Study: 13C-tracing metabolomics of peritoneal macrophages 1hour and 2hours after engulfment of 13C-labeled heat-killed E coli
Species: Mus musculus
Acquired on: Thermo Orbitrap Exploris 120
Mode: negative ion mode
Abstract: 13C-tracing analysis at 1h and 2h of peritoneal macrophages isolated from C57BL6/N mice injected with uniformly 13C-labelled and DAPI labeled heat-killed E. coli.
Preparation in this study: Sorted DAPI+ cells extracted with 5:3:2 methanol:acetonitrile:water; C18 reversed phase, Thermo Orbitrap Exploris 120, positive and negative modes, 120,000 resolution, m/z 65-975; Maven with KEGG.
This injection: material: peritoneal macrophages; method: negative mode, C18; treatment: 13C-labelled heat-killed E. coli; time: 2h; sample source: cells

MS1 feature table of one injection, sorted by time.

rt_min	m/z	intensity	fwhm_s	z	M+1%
1.88	345.050	5.5e5	8	-	-
1.88	253.093	5.2e5	8	-	-
1.88	209.155	2.6e5	2	-	-
1.88	119.947	1.2e5	8	-	-
1.88	476.979	1.1e5	1	-	-
1.88	462.963	9.8e4	1	-	-
1.88	209.103	9.2e4	9	-	-
1.88	449.130	9.0e4	3	-	-
1.88	371.207	8.7e4	3	-	-
1.88	343.159	6.3e4	2	-	-
1.89	359.066	6.3e5	8	-	-
1.89	92.928	1.5e5	11	-	-
1.89	337.018	1.3e5	5	-	-
1.89	94.981	1.3e5	11	-	-
1.89	295.137	1.1e5	2	-	-
1.89	341.180	1.0e5	2	-	-
1.89	289.070	1.0e5	8	-	-
1.89	201.906	1.0e5	10	-	-
1.89	419.247	7.2e4	4	-	-
1.89	297.120	5.7e5	9	-	-
1.89	506.990	2.4e5	2	-	-
1.89	287.223	1.6e5	3	-	-
1.89	283.137	1.6e5	2	-	-
1.89	256.846	1.4e5	7	-	-
1.89	392.977	1.3e5	2	-	-
1.89	223.125	1.2e5	11	-	-
1.89	146.966	1.1e5	9	-	-
1.89	271.155	1.1e5	8	-	-
1.89	211.134	1.0e5	10	-	-
1.89	332.174	1.0e5	2	-	-
1.89	162.100	8.8e4	6	-	-
1.89	361.062	8.5e4	7	-	-
1.90	129.092	5.0e5	5	-	-
1.90	534.985	4.3e5	2	-	-
1.90	239.067	2.1e5	2	-	-
1.90	238.098	1.7e5	8	-	-
1.90	155.071	1.6e5	11	-	-
1.90	329.197	1.5e5	2	-	-
1.90	442.993	1.3e5	1	-	-
1.90	458.349	9.5e4	8	-	-
1.90	335.021	3.1e5	8	-	-
1.90	295.086	2.8e5	10	-	-
1.90	256.192	1.2e5	2	-	-
1.90	167.837	8.4e4	8	-	-
1.90	163.096	8.2e4	4	-	-
1.90	289.166	6.4e4	2	-	-
1.91	282.208	4.7e5	2	1	17
1.91	568.362	4.4e5	11	-	-
1.91	138.020	3.0e5	3	-	-
1.91	273.075	2.5e5	7	-	-
1.91	601.323	2.4e5	2	1	38
1.91	239.095	1.2e5	8	-	-
1.91	284.108	1.1e5	8	-	-
1.91	87.045	7.6e4	18	-	-
1.91	499.126	7.3e4	3	-	-
1.91	97.328	6.6e4	4	-	-
1.91	152.002	6.3e4	1	-	-
1.91	177.092	1.8e5	3	-	-
1.91	595.289	1.5e5	1	-	-
1.91	520.268	1.2e5	1	-	-
1.91	257.819	7.5e4	4	-	-
1.91	255.822	6.8e4	2	-	-
1.91	249.150	6.6e4	2	-	-
1.92	329.233	4.3e5	2	1	20
1.92	313.115	4.1e5	9	-	-
1.92	309.153	2.4e5	2	-	-
1.92	195.811	1.6e5	5	-	-
1.92	238.102	1.4e5	9	-	-
1.92	544.268	1.1e5	1	-	-
1.92	389.324	1.1e5	2	-	-
1.92	165.019	1.1e5	15	-	-
1.92	307.159	9.1e4	1	-	-
1.92	196.134	8.8e4	1	-	-
1.92	219.088	8.5e4	10	-	-
1.92	285.100	8.3e4	8	-	-
1.92	241.217	7.5e4	10	-	-
1.92	298.123	7.4e4	4	-	-
1.92	583.381	2.8e5	9	-	-
1.92	160.936	1.9e5	19	-	-
1.92	309.171	1.7e5	2	-	-
1.92	150.002	1.6e5	2	-	-
1.92	397.078	1.4e5	1	-	-
1.92	208.105	1.4e5	10	-	-
1.92	355.112	1.3e5	1	-	-
1.92	323.107	1.2e5	1	-	-
1.92	162.104	1.1e5	7	-	-
1.92	211.036	9.5e4	1	-	-
1.92	481.257	8.4e4	1	-	-
1.92	490.130	7.4e4	4	-	-
1.92	141.092	7.1e4	6	-	-
1.92	437.071	6.9e4	1	-	-
1.92	238.913	6.4e4	2	-	-
1.92	194.987	2.7e5	2	-	-
1.92	197.808	1.8e5	4	-	-
1.92	375.274	1.4e5	12	-	-
1.92	365.140	1.2e5	2	-	-
1.92	155.866	1.2e5	4	-	-
1.92	331.176	1.2e5	5	-	-
1.92	199.805	9.1e4	4	-	-
1.92	371.226	8.6e4	8	-	-
1.92	266.147	6.8e4	1	-	-
1.92	355.195	6.4e4	5	-	-
1.93	223.118	5.5e5	10	-	-
1.93	80.917	4.4e5	5	-	-
1.93	277.145	4.3e5	2	-	-
1.93	569.366	1.8e5	8	-	-
1.93	255.160	1.4e5	6	-	-
1.93	153.869	1.2e5	12	-	-
1.93	325.203	1.2e5	9	-	-
1.93	169.087	2.8e5	5	-	-
1.93	443.066	1.7e5	1	-	-
1.93	321.174	1.5e5	2	-	-
1.93	383.045	1.3e5	2	-	-
1.93	419.021	1.2e5	1	-	-
1.93	358.123	9.6e4	2	-	-
1.93	97.328	9.0e4	2	-	-
1.93	318.158	8.2e4	1	-	-
1.93	415.234	6.9e4	3	-	-
1.94	543.445	1.7e5	3	-	-
1.94	299.186	1.2e5	5	-	-
1.94	621.305	1.2e5	3	-	-
1.94	482.254	9.7e4	4	-	-
1.94	584.384	9.3e4	4	-	-
1.94	128.010	7.3e4	9	-	-
1.94	377.273	6.3e4	2	-	-
1.94	507.273	5.8e5	2	1	28
1.94	531.273	5.2e5	2	1	25
1.94	257.176	3.7e5	2	-	-
1.94	496.268	2.5e5	2	-	-
1.94	323.169	2.5e5	3	-	-
1.94	571.289	2.4e5	2	-	-
1.94	161.914	1.6e5	8	-	-
1.94	371.124	1.2e5	1	-	-
1.95	411.094	3.9e5	2	-	-
1.95	216.854	3.9e5	8	-	-
1.95	369.127	3.3e5	2	-	-
1.95	719.442	1.8e5	2	-	-
1.95	93.001	9.3e4	14	-	-
1.95	77.792	9.1e4	1	-	-
1.95	877.371	4.6e5	2	1	43
1.95	343.213	3.8e5	2	-	-
1.95	379.156	3.6e5	2	-	-
1.95	597.305	3.5e5	2	1	38
1.95	405.268	2.7e5	14	-	-
1.95	501.111	1.7e5	8	-	-
1.95	451.087	1.5e5	2	-	-
1.95	152.035	1.5e5	3	-	-
1.95	512.330	1.1e5	1	-	-
1.95	356.172	1.0e5	1	-	-
1.95	285.171	1.0e5	6	-	-
1.95	177.095	1.0e5	4	-	-
1.95	197.118	1.0e5	2	-	-
1.95	185.155	1.0e5	10	-	-
1.95	183.012	1.0e5	3	-	-
1.95	425.071	9.1e4	8	-	-
1.95	396.146	8.9e4	1	-	-
1.95	482.756	8.6e4	2	-	-
1.95	115.921	6.8e4	3	-	-
1.96	236.105	5.2e5	2	-	-
1.96	329.153	4.3e5	2	1	22
1.96	221.155	3.7e5	1	-	-
1.96	525.201	3.3e5	13	-	-
1.96	522.284	2.2e5	2	-	-
1.96	165.056	2.0e5	2	-	-
1.96	515.340	1.7e5	2	-	-
1.96	647.320	1.4e5	1	-	-
1.96	695.351	1.3e5	3	-	-
1.96	220.147	1.0e5	2	-	-
1.96	749.572	8.2e4	2	-	-
1.96	361.163	7.8e4	1	-	-
1.96	597.368	7.7e4	3	-	-
1.96	343.071	7.6e4	8	-	-
1.96	305.216	5.2e5	2	-	-
1.96	270.208	4.1e5	2	1	17
1.96	284.223	2.5e5	2	-	-
1.96	291.160	1.6e5	2	-	-
1.96	269.176	1.3e5	7	-	-
1.96	142.020	9.1e4	9	-	-
1.96	297.244	8.1e4	6	-	-
1.96	158.061	2.9e5	1	-	-
1.96	533.289	1.5e5	2	-	-
1.96	566.383	8.7e4	11	-	-
1.97	332.174	6.3e5	2	2	39
1.97	557.289	5.8e5	2	1	28
1.97	733.457	2.6e5	2	-	-
1.97	748.569	2.5e5	16	-	-
1.97	665.355	2.2e5	2	1	52
1.97	454.353	2.1e5	1	-	-
1.97	709.367	1.7e5	2	-	-
1.97	452.346	1.4e5	1	-	-
1.97	257.133	1.3e5	5	-	-
1.97	225.150	1.1e5	2	-	-
1.97	217.854	1.1e5	6	-	-
1.97	431.177	8.7e4	5	-	-
1.97	311.981	6.6e4	5	-	-
1.97	383.143	3.6e5	2	-	-
1.97	393.172	3.6e5	2	-	-
1.97	425.110	3.1e5	2	-	-
1.97	483.273	2.1e5	2	-	-
1.97	407.187	1.8e5	3	-	-
